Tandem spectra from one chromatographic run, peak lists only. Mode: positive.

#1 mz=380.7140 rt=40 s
[136.0615,13]
[145.0962,5]
[162.0763,23]
[173.0909,4]
[188.0559,13]
[192.0514,20]
[206.0662,11]
[234.0616,17]
[252.0716,100]
[253.0744,3]

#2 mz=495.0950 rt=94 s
[107.0491,5]
[190.9993,10]
[209.0118,34]
[227.0214,32]
[245.0326,100]
[246.0390,9]
[263.0431,10]
[343.0482,22]
[361.0600,94]
[362.0625,13]

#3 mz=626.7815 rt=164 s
[86.0961,7]
[102.0559,7]
[173.1268,21]
[189.1230,10]
[201.1227,11]
[483.0563,7]
[542.0157,6]
[623.0339,52]
[624.0340,100]
[625.0429,12]

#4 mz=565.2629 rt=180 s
[72.0817,18]
[120.0801,64]
[136.0751,31]
[171.1483,100]
[175.1188,56]
[199.1425,33]
[263.1033,14]
[273.1199,20]
[378.1299,13]
[554.2592,35]

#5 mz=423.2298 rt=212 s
[86.0963,5]
[110.0707,10]
[124.0746,12]
[143.0813,8]
[180.1013,100]
[181.1033,9]
[213.0874,6]
[233.0788,5]
[303.1697,15]
[383.1659,6]

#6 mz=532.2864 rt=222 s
[126.0193,40]
[127.0849,24]
[155.0792,45]
[208.0604,33]
[229.1503,100]
[335.2321,65]
[336.2388,17]
[353.2429,38]
[460.2455,33]
[478.2594,31]

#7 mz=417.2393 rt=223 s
[130.0625,31]
[132.0775,22]
[144.0775,16]
[159.0875,100]
[170.0554,31]
[186.1219,29]
[187.0819,25]
[213.1339,30]
[241.1284,34]
[258.1538,51]

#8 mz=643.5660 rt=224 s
[86.0947,35]
[110.0692,63]
[147.1097,33]
[197.1245,30]
[214.1145,25]
[215.1343,100]
[243.1278,29]
[260.1935,33]
[376.1777,22]
[439.7116,22]

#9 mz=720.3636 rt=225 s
[136.0727,67]
[147.1089,16]
[249.1544,100]
[250.1585,15]
[277.1486,41]
[341.1400,21]
[378.1966,18]
[531.7668,24]
[532.2687,18]
[582.2880,25]

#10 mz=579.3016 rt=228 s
[86.0973,18]
[120.0653,30]
[141.0981,25]
[155.0793,32]
[169.0950,18]
[186.1216,87]
[284.1220,100]
[285.1226,18]
[369.2119,41]
[397.2059,47]

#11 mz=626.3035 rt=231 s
[86.0962,4]
[120.0649,4]
[186.1215,19]
[284.1222,14]
[369.2104,4]
[397.2052,6]
[541.0045,9]
[622.0272,5]
[623.0289,100]
[624.0303,27]

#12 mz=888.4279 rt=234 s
[186.1223,100]
[214.1166,61]
[217.0823,48]
[219.1321,96]
[228.1333,46]
[284.1222,68]
[346.1219,38]
[397.2039,59]
[462.2636,49]
[496.2726,48]

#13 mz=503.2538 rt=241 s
[107.0485,6]
[138.0907,21]
[154.0853,5]
[254.1168,3]
[260.1276,15]
[272.1270,100]
[273.1299,18]
[366.1694,19]
[367.1736,5]
[379.1318,11]

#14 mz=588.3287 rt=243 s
[86.0960,4]
[120.0772,4]
[199.1782,6]
[229.1542,8]
[245.1280,7]
[343.1653,100]
[344.1705,39]
[345.1731,7]
[466.2371,7]
[467.2391,11]

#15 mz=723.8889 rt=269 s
[86.0973,16]
[187.0709,10]
[200.1376,15]
[217.1178,100]
[228.1338,27]
[341.2195,31]
[397.2103,11]
[454.3023,9]
[573.3154,26]
[573.8093,15]

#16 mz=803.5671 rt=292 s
[323.2373,7]
[341.2471,100]
[342.2511,23]
[353.2486,7]
[354.2534,5]
[355.2601,7]
[359.2594,39]
[360.2604,12]
[395.2312,4]
[397.2214,7]

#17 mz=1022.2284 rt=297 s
[337.2533,7]
[355.2633,64]
[356.2661,17]
[373.2740,100]
[374.2772,26]
[375.2800,3]
[391.2847,64]
[392.2879,18]
[817.5835,6]
[818.5861,3]

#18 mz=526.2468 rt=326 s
[81.0714,8]
[109.1011,9]
[121.0999,11]
[123.1139,15]
[126.0208,8]
[154.0606,7]
[197.0800,100]
[198.0830,16]
[206.0481,7]
[523.2980,9]

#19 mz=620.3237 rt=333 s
[331.9535,8]
[393.9704,16]
[413.9774,13]
[415.9715,13]
[455.9880,18]
[475.9947,20]
[477.9893,40]
[540.0067,100]
[541.0098,11]
[558.0182,35]

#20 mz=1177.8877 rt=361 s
[339.2682,5]
[357.2789,100]
[358.2822,26]
[359.2852,3]
[375.2894,17]
[376.2928,4]
[767.5828,2]
[785.5940,12]
[786.5975,6]

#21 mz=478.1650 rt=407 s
[107.0844,9]
[149.0950,12]
[165.0907,36]
[191.1052,11]
[205.1200,11]
[231.1410,5]
[425.3403,10]
[449.1239,5]
[450.1377,7]
[478.1659,100]

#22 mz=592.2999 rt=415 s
[180.0996,25]
[299.1382,13]
[301.1544,49]
[302.1576,11]
[303.1718,11]
[442.2305,100]
[443.2313,20]
[444.2316,9]
[460.2405,28]
[592.2983,35]

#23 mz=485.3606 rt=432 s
[133.1009,3]
[189.1608,2]
[303.1869,2]
[423.3215,2]
[485.3602,100]

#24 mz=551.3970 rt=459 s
[131.0008,15]
[149.0114,21]
[197.1186,36]
[206.1235,31]
[243.1425,16]
[319.1942,16]
[337.2047,68]
[338.2082,13]
[374.2578,100]
[374.7592,50]

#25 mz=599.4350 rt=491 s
[319.1920,18]
[320.2025,7]
[337.2049,100]
[338.2084,22]
[339.2112,5]
[355.2162,8]
[597.3774,4]

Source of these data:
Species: Mus musculus
Mass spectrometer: impact
Method: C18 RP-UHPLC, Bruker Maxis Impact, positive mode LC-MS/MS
